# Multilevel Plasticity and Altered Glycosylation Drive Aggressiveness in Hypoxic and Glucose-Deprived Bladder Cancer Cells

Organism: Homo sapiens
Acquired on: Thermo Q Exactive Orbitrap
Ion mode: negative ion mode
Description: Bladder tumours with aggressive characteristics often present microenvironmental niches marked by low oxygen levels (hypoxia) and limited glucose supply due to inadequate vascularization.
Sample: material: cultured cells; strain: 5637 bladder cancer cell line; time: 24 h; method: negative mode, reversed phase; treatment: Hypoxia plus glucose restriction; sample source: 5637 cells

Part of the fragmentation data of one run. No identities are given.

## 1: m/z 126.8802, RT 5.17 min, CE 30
strong (>30%): 126.880
medium (5-30%): 83.049 102.855

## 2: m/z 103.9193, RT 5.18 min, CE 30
strong (>30%): 103.919
medium (5-30%): 87.924
weak (<5%): 64.999 65.018 65.092 71.925 73.029 100.857

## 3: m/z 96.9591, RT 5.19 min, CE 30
strong (>30%): 78.958 96.959
weak (<5%): 79.956

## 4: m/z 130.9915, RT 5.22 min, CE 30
strong (>30%): 61.987
weak (<5%): 102.988

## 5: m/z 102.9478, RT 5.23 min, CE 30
strong (>30%): 87.924
medium (5-30%): 57.033 59.013 67.961

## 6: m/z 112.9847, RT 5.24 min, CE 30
strong (>30%): 68.995
weak (<5%): 112.985

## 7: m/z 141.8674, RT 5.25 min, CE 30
strong (>30%): 123.901 141.868
weak (<5%): 54.921 99.925

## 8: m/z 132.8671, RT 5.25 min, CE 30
strong (>30%): 132.867
medium (5-30%): 68.995
weak (<5%): 55.050 58.965 61.987

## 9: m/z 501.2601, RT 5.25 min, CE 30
strong (>30%): 61.987

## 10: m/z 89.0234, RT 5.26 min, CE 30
strong (>30%): 89.023
weak (<5%): 73.092 77.048 85.901

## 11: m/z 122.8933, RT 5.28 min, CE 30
strong (>30%): 78.997 122.893
medium (5-30%): 87.924 91.961 94.992 95.013

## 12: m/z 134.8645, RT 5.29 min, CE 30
strong (>30%): 134.865
medium (5-30%): 90.997
weak (<5%): 71.877 80.964 90.923 91.922 94.050 118.116

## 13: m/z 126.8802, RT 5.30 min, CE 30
strong (>30%): 126.880
weak (<5%): 65.813 70.165 99.015 113.700

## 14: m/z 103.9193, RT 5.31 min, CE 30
strong (>30%): 103.919
medium (5-30%): 87.924
weak (<5%): 53.909 61.987

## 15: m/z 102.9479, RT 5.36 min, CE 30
strong (>30%): 87.924
medium (5-30%): 58.948 96.010

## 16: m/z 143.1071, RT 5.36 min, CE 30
strong (>30%): 79.956 143.107
medium (5-30%): 106.851
weak (<5%): 57.037 58.029 73.089

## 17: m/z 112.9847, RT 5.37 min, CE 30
strong (>30%): 68.995
weak (<5%): 112.985

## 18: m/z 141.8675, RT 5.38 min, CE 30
strong (>30%): 141.868
medium (5-30%): 123.901
weak (<5%): 60.228 63.358 67.476 76.276 92.628

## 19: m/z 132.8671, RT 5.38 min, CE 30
strong (>30%): 132.867
medium (5-30%): 68.995
weak (<5%): 57.009 112.984

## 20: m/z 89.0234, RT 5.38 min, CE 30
strong (>30%): 89.023
weak (<5%): 51.500 57.903 65.318 69.415 71.013

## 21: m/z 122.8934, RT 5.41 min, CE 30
strong (>30%): 122.893
medium (5-30%): 58.893 78.997 95.013 105.934

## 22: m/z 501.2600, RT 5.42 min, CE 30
strong (>30%): 61.987

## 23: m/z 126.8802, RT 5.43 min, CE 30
strong (>30%): 126.880
weak (<5%): 51.110 53.230 59.713 87.203 106.571

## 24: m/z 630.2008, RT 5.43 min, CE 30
strong (>30%): 102.948 146.938
medium (5-30%): 61.987 78.958 87.924 101.951 145.941 189.932 190.928 191.946 524.173
weak (<5%): 103.919 199.171

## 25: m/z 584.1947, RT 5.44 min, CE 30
strong (>30%): 78.958
medium (5-30%): 199.171 210.054 224.070 524.173
weak (<5%): 138.980 432.177 480.184

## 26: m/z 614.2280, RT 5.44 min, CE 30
strong (>30%): 146.961 174.956
medium (5-30%): 118.965

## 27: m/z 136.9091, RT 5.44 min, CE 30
strong (>30%): 92.919
medium (5-30%): 87.924 93.033 108.021

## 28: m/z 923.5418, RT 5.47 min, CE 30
strong (>30%): 199.170
medium (5-30%): 224.069 424.248 484.271
weak (<5%): 78.958

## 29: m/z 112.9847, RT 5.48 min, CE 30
strong (>30%): 68.995
weak (<5%): 112.985

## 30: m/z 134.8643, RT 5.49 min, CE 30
strong (>30%): 134.865
medium (5-30%): 90.997
weak (<5%): 90.923 93.865

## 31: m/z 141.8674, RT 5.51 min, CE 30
strong (>30%): 141.868
medium (5-30%): 123.901
weak (<5%): 59.032

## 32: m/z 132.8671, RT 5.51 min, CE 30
strong (>30%): 132.867
medium (5-30%): 68.994
weak (<5%): 71.991 112.985 115.921 129.847

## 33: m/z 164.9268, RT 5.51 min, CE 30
strong (>30%): 136.932
medium (5-30%): 149.008

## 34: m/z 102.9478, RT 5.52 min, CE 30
strong (>30%): 87.924
medium (5-30%): 57.033 59.013 60.077 85.121

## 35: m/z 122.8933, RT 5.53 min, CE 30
strong (>30%): 122.893
medium (5-30%): 63.068 78.997 86.968 87.919 87.924 94.979 94.992 95.013

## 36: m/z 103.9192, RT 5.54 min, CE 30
strong (>30%): 103.919
medium (5-30%): 87.924
weak (<5%): 53.855 60.123 63.713 71.384 72.655

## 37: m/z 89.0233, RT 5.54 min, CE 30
strong (>30%): 89.023
weak (<5%): 53.075 55.294 58.099 59.013 62.622 75.696 86.521

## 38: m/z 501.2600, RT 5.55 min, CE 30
strong (>30%): 61.987

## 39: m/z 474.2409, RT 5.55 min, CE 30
strong (>30%): 199.170
medium (5-30%): 78.958 424.248

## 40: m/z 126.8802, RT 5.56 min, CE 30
strong (>30%): 126.880
weak (<5%): 52.065 59.855 60.495 72.236 80.858
